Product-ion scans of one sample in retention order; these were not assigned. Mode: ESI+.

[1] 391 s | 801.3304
strong (>30%): 792.5843 793.5861
medium (5-30%): 184.0726

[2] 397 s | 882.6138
strong (>30%): 627.5312 768.5507 882.6190
medium (5-30%): 341.3055
weak (<5%): 864.6047

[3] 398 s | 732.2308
strong (>30%): 184.0731
medium (5-30%): 185.0769 591.5256
weak (<5%): 590.5239

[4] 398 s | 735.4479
strong (>30%): 184.0727 185.0750
medium (5-30%): 125.0002 497.3402 733.2225
weak (<5%): 86.0985 184.9621

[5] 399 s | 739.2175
strong (>30%): 184.0723 185.0772 186.0791
medium (5-30%): 187.0801 360.2576 598.4752 598.5110 725.5354 726.5262 734.5695 735.5712 736.5692 737.5463
weak (<5%): 597.4979

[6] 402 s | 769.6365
strong (>30%): 184.0739 628.5344
medium (5-30%): 185.0768 323.2945 526.2892 527.2939 627.5294 760.5797 761.5834 767.1274
weak (<5%): 324.2973

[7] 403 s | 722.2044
strong (>30%): 552.5060 553.5098
medium (5-30%): 170.0576 184.0731 551.4786 551.5054 580.5131 580.5275
weak (<5%): 581.4946 581.5457

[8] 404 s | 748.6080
strong (>30%): 364.2609 385.2738
medium (5-30%): 184.0735 508.2823 607.5060
weak (<5%): 730.5110

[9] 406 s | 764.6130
strong (>30%): 184.0734 185.0753 186.0782 386.2770 387.2789 623.5063
medium (5-30%): 187.0796 378.2769 379.2810 380.2811 385.2736 579.5340

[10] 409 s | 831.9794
strong (>30%): 184.0732 810.6058 811.5965 812.5797
medium (5-30%): 185.0772 204.0375 603.5460 649.4865 649.5240 744.5726 744.6032 773.4814 773.5169 810.5751 812.6222 813.6663

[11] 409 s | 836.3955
strong (>30%): 184.0730 185.0760
medium (5-30%): 186.0778 833.9348
weak (<5%): 124.9998

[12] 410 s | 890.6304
strong (>30%): 787.4516 792.6629 830.4954 890.6186
medium (5-30%): 184.0732 262.2531 367.1942 612.5971 630.6140 776.5499 810.6786

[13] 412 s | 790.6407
strong (>30%): 184.0729 605.5479 610.5756 628.5852 649.5164
medium (5-30%): 185.0759 186.0778 282.2792 592.5610 747.4902

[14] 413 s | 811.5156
strong (>30%): 184.0724 185.0748
medium (5-30%): 124.9998 809.0130
weak (<5%): 525.3726

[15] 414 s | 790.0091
strong (>30%): 184.0730 185.0766
medium (5-30%): 186.0779 605.5468 610.5740 628.5842 649.5236 786.5958
weak (<5%): 125.0008

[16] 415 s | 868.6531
strong (>30%): 810.5974
medium (5-30%): 184.0737 868.6472

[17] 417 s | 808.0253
strong (>30%): 184.0728
medium (5-30%): 185.0760 625.5150 749.5062 786.5987 787.6028 788.6048

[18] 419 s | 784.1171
strong (>30%): 184.0735
medium (5-30%): 185.0782 341.3069 627.5312 628.5419 629.5403

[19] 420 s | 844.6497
strong (>30%): 786.5978 844.6466
medium (5-30%): 184.0732

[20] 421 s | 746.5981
strong (>30%): 605.5388
medium (5-30%): 184.0735 603.5336 604.5361

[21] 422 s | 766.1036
strong (>30%): 184.0724 625.5192
medium (5-30%): 185.0765 603.5352 604.5419 605.5366 627.5349 628.5457 723.4976 745.5529
weak (<5%): 388.2892

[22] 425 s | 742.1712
strong (>30%): 601.5233 683.4944
medium (5-30%): 184.0742 341.2976 537.5229 559.4988 600.5048 600.5414 627.5331 724.5997 725.5120
weak (<5%): 146.9808 363.2869

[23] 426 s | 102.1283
strong (>30%): 60.0479 102.1293
medium (5-30%): 60.0845
weak (<5%): 58.0681

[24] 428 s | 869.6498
strong (>30%): 811.6024
medium (5-30%): 184.0726 627.5323 641.5390 684.5955 768.5452 786.5967 869.6570
weak (<5%): 185.0723 782.5659

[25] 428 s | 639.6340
strong (>30%): 88.1140 639.6331
medium (5-30%): 264.2650 534.5158 534.5399 552.5341
weak (<5%): 184.0703

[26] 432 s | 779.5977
strong (>30%): 386.2764 387.2807 388.2843 393.2965 638.5540
medium (5-30%): 385.2723 389.3048 390.3048 392.2927 394.2980 395.3004 636.5394 637.5473 721.5912 761.5535
weak (<5%): 510.2873

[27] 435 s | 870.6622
strong (>30%): 812.6124 870.6540
medium (5-30%): 184.0726

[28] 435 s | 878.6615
strong (>30%): 820.6167
medium (5-30%): 184.0726 878.6632

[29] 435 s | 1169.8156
strong (>30%): 666.6369 1152.7885
medium (5-30%): 648.6251 990.7371 1134.7771
weak (<5%): 683.6399

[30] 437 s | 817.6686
strong (>30%): 817.6707
medium (5-30%): 184.0730 759.6286
weak (<5%): 185.0753 465.3425 758.5052 759.5648

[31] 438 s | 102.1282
strong (>30%): 60.0480 102.1297
medium (5-30%): 60.0848
weak (<5%): 58.0702

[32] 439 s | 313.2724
strong (>30%): 91.0556 149.0238 313.2738
medium (5-30%): 57.0731 205.0871 239.0737
weak (<5%): 71.0874 95.0876 121.0297

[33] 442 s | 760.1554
strong (>30%): 184.0731
weak (<5%): 185.0759

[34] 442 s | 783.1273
strong (>30%): 184.0731 641.5507 642.5538 764.6202
medium (5-30%): 185.0728 262.2574 355.3200 356.3203 602.5835 603.5861 627.5386 628.5443 640.5610 641.5885 765.6244 765.6523
weak (<5%): 263.2449 613.5543 723.4706

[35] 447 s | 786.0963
strong (>30%): 184.0737

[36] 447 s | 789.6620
strong (>30%): 184.0734 185.0762
medium (5-30%): 125.0006 787.0976

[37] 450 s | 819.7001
strong (>30%): 639.6091 657.6201
medium (5-30%): 621.5981 638.6042 656.6164
weak (<5%): 184.0738

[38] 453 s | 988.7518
strong (>30%): 628.5995 646.6101 808.6621 970.7125
medium (5-30%): 262.2521 616.5993 664.6201 826.6715

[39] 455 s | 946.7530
strong (>30%): 604.5985 928.7031
medium (5-30%): 264.2673 586.5882 622.6082 766.6481 784.6553

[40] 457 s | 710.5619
strong (>30%): 365.3040 609.3971 665.4575 710.5646
medium (5-30%): 184.0741 293.2258 311.2328 385.2763 496.2565 496.2860 497.2620 553.3309 608.3875 664.4272 664.4562 675.5238 675.5580 693.5285 693.5530
weak (<5%): 269.2353 363.2921 439.2004 495.2535 551.3212 552.3262 675.6171

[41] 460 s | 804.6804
strong (>30%): 184.0738 385.2732 420.3233 663.5660
medium (5-30%): 508.2798 746.6015
weak (<5%): 185.0774 322.3474 335.3291 786.5786

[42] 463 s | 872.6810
strong (>30%): 814.6276
medium (5-30%): 184.0734

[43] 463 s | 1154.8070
strong (>30%): 668.6505 1154.8036
medium (5-30%): 650.6339 830.7018 992.7549 1136.7852 1137.7964
weak (<5%): 632.6255 649.6282 1119.7939

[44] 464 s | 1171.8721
strong (>30%): 668.6489 1154.8009
medium (5-30%): 650.6376 830.6981 992.7544

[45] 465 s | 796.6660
strong (>30%): 184.0732 616.6029 655.5622 778.6502
medium (5-30%): 262.2535 369.3371 598.5933
weak (<5%): 600.6072 627.5240

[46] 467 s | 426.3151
strong (>30%): 426.3149
medium (5-30%): 162.9469 222.0211 264.2685 417.3109
weak (<5%): 86.0979 118.9242 240.0298 409.2030

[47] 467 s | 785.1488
strong (>30%): 184.0720 264.2682 604.6014 605.6074 766.6514 767.6447
medium (5-30%): 265.2766 586.5963 643.6007 644.6033 767.6738 767.7150
weak (<5%): 252.2693 756.5557 782.5764

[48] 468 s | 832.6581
strong (>30%): 184.0726 652.6177 670.6300
medium (5-30%): 185.0739 198.0902 282.2800 612.6046 630.6166 634.6073 774.6193 774.6517
weak (<5%): 649.5095 691.5914 792.5469 803.1169

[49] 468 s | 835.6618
strong (>30%): 835.6584
medium (5-30%): 652.5953 776.5866
weak (<5%): 184.0729

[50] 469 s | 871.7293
strong (>30%): 813.6779
medium (5-30%): 184.0736 871.7302

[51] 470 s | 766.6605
strong (>30%): 264.2675 586.5860 625.5114
medium (5-30%): 184.0720 252.2679 282.2768 361.2712 406.3030 588.6000 604.5967 611.5383 651.5318 764.2148
weak (<5%): 339.2888

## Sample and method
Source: Mus musculus
Enos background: +/+
Material: kidney
Genotype: db/m
Health: control
Data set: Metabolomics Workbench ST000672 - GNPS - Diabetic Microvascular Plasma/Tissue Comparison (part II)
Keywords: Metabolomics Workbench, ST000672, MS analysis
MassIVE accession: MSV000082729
